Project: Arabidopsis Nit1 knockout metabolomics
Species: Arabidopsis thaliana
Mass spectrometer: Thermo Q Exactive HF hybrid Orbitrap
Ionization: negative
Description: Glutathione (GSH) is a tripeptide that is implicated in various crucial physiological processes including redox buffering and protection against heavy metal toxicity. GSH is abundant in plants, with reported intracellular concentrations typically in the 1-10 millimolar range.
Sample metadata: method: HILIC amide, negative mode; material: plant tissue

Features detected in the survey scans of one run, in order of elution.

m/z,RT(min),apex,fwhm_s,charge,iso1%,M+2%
336.859,0.02,1.1e6,2,-,-,-
126.880,0.03,2.6e5,3,-,-,-
164.835,0.07,6.3e5,3,-,-,-
100.932,0.09,4.5e5,2,-,-,-
164.835,0.13,7.2e5,20,-,-,-
132.867,0.19,6.3e5,4,-,-,-
119.946,0.26,4.8e5,12,-,-,-
119.946,0.32,4.2e5,3,-,-,-
116.927,0.34,2.8e5,2,-,-,-
89.023,0.35,2.4e5,4,-,-,-
128.958,0.36,2.5e5,13,-,-,-
133.013,0.39,2.5e5,5,-,-,-
160.841,0.40,1.8e6,6,-,-,-
146.965,0.40,1.1e6,7,-,-,-
89.023,0.40,2.5e5,3,-,-,-
119.946,0.41,6.4e5,3,-,-,-
92.927,0.41,3.4e5,48,-,-,-
162.939,0.41,3.0e5,21,-,-,-
146.965,0.42,1.0e6,4,-,-,-
144.922,0.42,3.3e5,17,-,-,-
160.841,0.48,1.3e6,6,-,-,-
91.002,0.49,1.6e6,5,-,-,-
116.927,0.49,6.8e5,3,-,-,-
144.922,0.49,6.0e5,4,-,-,-
119.946,0.50,5.9e5,6,-,-,-
259.816,0.51,3.9e5,55,-,-,-
91.002,0.52,1.6e6,2,-,-,-
144.922,0.52,6.4e5,2,-,-,-
119.946,0.53,5.7e5,3,-,-,-
116.927,0.57,8.8e5,5,-,-,-
169.833,0.59,2.4e5,35,-,-,-
133.013,0.59,2.4e5,5,-,-,-
128.958,0.61,2.5e5,12,-,-,-
100.932,0.62,2.6e6,36,-,-,-
146.965,0.62,1.1e6,11,-,-,-
116.927,0.62,9.7e5,4,-,-,-
119.946,0.62,6.2e5,4,-,-,-
132.867,0.62,4.2e5,6,-,-,-
101.933,0.62,3.0e5,6,-,-,-
162.939,0.62,3.2e5,32,-,-,-
91.002,0.64,1.6e6,7,-,-,-
160.841,0.65,9.8e5,8,-,-,-
89.023,0.65,2.4e5,4,-,-,-
146.938,0.66,4.6e5,4,1,3,-
115.920,0.68,8.3e5,17,-,-,-
91.002,0.69,1.7e6,14,-,-,-
144.922,0.69,8.9e5,11,-,-,-
146.965,0.71,1.2e6,3,-,-,-
165.020,0.73,5.0e5,2,1,9,-
237.017,0.73,2.8e5,2,1,11,-
146.965,0.74,1.1e6,2,-,-,-
116.927,0.74,9.1e5,7,-,-,-
119.946,0.74,6.4e5,9,-,-,-
132.867,0.74,4.2e5,6,-,-,-
128.958,0.74,2.4e5,4,-,-,-
141.020,0.74,1.8e6,2,1,7,-
161.010,0.74,1.1e6,2,1,7,-
239.032,0.74,3.6e5,2,1,11,-
118.004,0.75,1.4e6,2,1,5,-
109.998,0.76,1.0e6,2,-,-,-
116.024,0.76,4.5e5,3,1,6,-
132.867,0.76,4.2e5,2,-,-,-
222.042,0.76,2.4e5,3,1,13,-
305.943,0.78,9.9e5,3,1,6,25
108.985,0.78,4.4e5,2,-,-,-
144.019,0.78,4.0e5,3,1,7,-
87.002,0.79,3.0e6,2,-,-,-
86.006,0.79,7.2e5,2,-,-,-
117.020,0.79,3.0e5,2,1,5,-
98.948,0.79,1.6e6,2,-,-,-
148.952,0.80,8.1e5,2,-,-,-
489.278,0.80,6.9e5,2,1,30,-
118.015,0.80,5.2e5,2,1,4,-
132.019,0.81,1.8e6,2,1,7,-
112.998,0.82,5.5e5,2,-,-,-
83.990,0.82,4.7e5,2,-,-,-
94.003,0.83,1.2e6,2,1,14,-
119.946,0.83,6.0e5,5,-,-,-
111.985,0.83,2.8e5,2,-,-,-
195.920,0.84,4.9e5,2,-,-,-
168.019,0.84,3.5e5,2,-,-,-
98.955,0.84,2.6e5,2,-,-,-
132.867,0.86,4.5e5,6,-,-,-
165.040,0.87,4.9e5,4,1,5,-
239.060,0.88,4.9e5,4,-,-,-
146.965,0.89,8.4e5,3,-,-,-
144.922,0.90,7.5e5,12,-,-,-
275.950,0.91,5.5e5,2,-,-,-
133.013,0.91,2.5e5,6,-,-,-
116.927,0.91,7.8e5,2,-,-,-
119.946,0.91,5.8e5,7,-,-,-
65.013,0.91,5.0e5,2,-,-,-
109.998,0.91,3.0e5,2,-,-,-
227.892,0.91,2.7e5,2,-,-,-
233.155,0.91,2.5e5,2,-,-,-
197.807,0.92,1.7e6,59,1,2,-
261.934,0.92,4.3e5,2,-,-,-
313.079,0.92,3.4e5,2,-,-,-
473.283,0.92,2.8e5,2,-,-,-
458.103,0.93,9.3e5,2,1,22,-
147.030,0.93,2.7e5,3,-,-,-
128.958,0.93,2.7e5,16,-,-,-
118.040,0.94,1.1e6,2,1,6,-
116.024,0.94,1.0e6,3,1,8,-
140.024,0.94,4.3e5,3,-,-,-
142.040,0.94,4.3e5,3,-,-,-
156.056,0.94,2.6e5,3,-,-,-
130.040,0.95,2.1e6,3,1,7,-
144.056,0.95,6.4e5,3,-,-,-
209.949,0.95,2.9e5,3,1,12,17
153.868,0.95,2.6e5,34,-,-,-
239.060,0.95,1.6e6,2,-,-,-
239.129,0.95,1.1e6,2,1,14,-
160.841,0.95,1.0e6,8,-,-,-
116.927,0.95,7.5e5,6,-,-,-
132.867,0.95,6.0e5,9,-,-,-
112.984,0.95,5.7e5,30,-,-,-
223.028,0.95,4.4e5,2,-,-,-
121.040,0.96,2.9e6,2,1,6,-
107.024,0.96,1.6e6,2,1,6,-
257.819,0.96,1.2e6,56,-,-,-
255.822,0.96,1.2e6,56,-,-,-
119.946,0.96,4.5e5,6,-,-,-
226.996,0.96,2.5e5,49,1,10,39
417.062,0.97,1.1e6,2,1,16,12
474.080,0.97,7.0e5,2,1,25,-
183.102,0.97,5.3e5,2,-,-,-
169.040,0.98,4.2e5,2,-,-,-
132.056,0.98,3.7e5,2,-,-,-
339.200,0.98,3.1e5,6,-,-,-
250.054,0.98,2.9e5,2,1,22,-
66.008,0.99,1.7e6,3,-,-,-
187.051,0.99,7.7e5,2,-,-,-
108.019,0.99,3.2e5,2,-,-,-
236.039,0.99,2.8e5,2,-,-,-
152.028,0.99,1.6e6,2,1,6,-
88.969,0.99,9.6e5,2,-,-,-
321.211,0.99,4.7e5,2,1,17,-
120.056,0.99,4.6e5,2,-,-,-
185.017,0.99,3.4e5,2,-,-,-
92.927,0.99,2.6e5,2,-,-,-
91.002,1.00,1.8e6,9,-,-,-
267.124,1.00,8.2e5,2,1,12,-
211.097,1.00,3.8e5,2,-,-,-
307.195,1.00,3.1e5,2,-,-,-
195.102,1.01,9.9e5,2,1,13,-
134.035,1.01,8.8e5,3,1,7,-
239.092,1.01,8.3e5,2,-,-,-
162.041,1.01,5.7e5,2,-,-,-
112.985,1.01,4.5e5,3,-,-,-
148.051,1.01,4.0e5,3,-,-,-
146.035,1.01,2.5e5,3,-,-,-
293.179,1.02,2.9e6,2,1,15,-
195.810,1.02,1.4e6,58,-,-,-
151.112,1.02,9.6e5,2,-,-,-
199.804,1.02,8.2e5,58,-,-,-
204.066,1.02,7.4e5,2,1,13,-
337.206,1.02,5.7e5,2,-,-,-
335.954,1.02,3.5e5,2,-,-,-
289.065,1.02,2.6e5,2,-,-,-
138.019,1.03,7.8e5,2,-,-,-
268.943,1.03,3.1e5,2,-,-,-
285.933,1.03,2.8e5,2,-,-,-
160.039,1.03,2.4e6,2,-,-,-
95.024,1.03,2.3e6,2,1,4,-
122.035,1.03,2.2e6,2,-,-,-
109.040,1.03,1.8e6,3,1,6,-
116.927,1.03,5.9e5,3,-,-,-
279.164,1.03,4.3e5,2,-,-,-
69.008,1.03,2.8e5,2,-,-,-
120.019,1.03,2.6e5,3,-,-,-
80.024,1.03,2.5e5,2,-,-,-
106.040,1.04,1.5e6,2,1,6,-
309.174,1.04,1.3e6,2,1,16,39
112.936,1.04,7.9e5,2,-,-,-
98.024,1.04,7.4e5,2,1,5,-
92.024,1.04,7.0e5,3,-,-,-
134.894,1.04,3.7e5,3,-,-,-
194.013,1.04,3.2e5,1,-,-,-
253.145,1.04,3.2e5,2,-,-,-
156.031,1.04,2.5e5,1,-,-,-
210.867,1.04,2.5e5,1,-,-,-
84.985,1.05,6.9e5,2,-,-,-
257.093,1.05,4.0e5,2,-,-,-
178.880,1.06,2.7e6,4,1,2,42
353.013,1.06,6.6e5,2,1,12,16
285.841,1.06,5.9e5,2,-,-,-
92.024,1.06,5.1e5,2,-,-,-
381.232,1.06,3.0e5,2,-,-,-
160.920,1.06,2.4e5,2,-,-,-
121.028,1.06,2.0e6,2,1,6,-
138.940,1.06,1.1e6,2,-,-,-
158.900,1.06,6.5e5,3,1,5,-
200.881,1.06,4.8e5,3,-,-,-
227.865,1.06,4.2e5,2,-,-,-
154.914,1.06,4.0e5,2,-,-,-
201.876,1.06,3.6e5,3,1,13,-
155.906,1.06,3.0e5,3,1,12,-
228.864,1.06,2.5e5,2,-,-,-
142.952,1.07,4.0e5,3,-,-,-
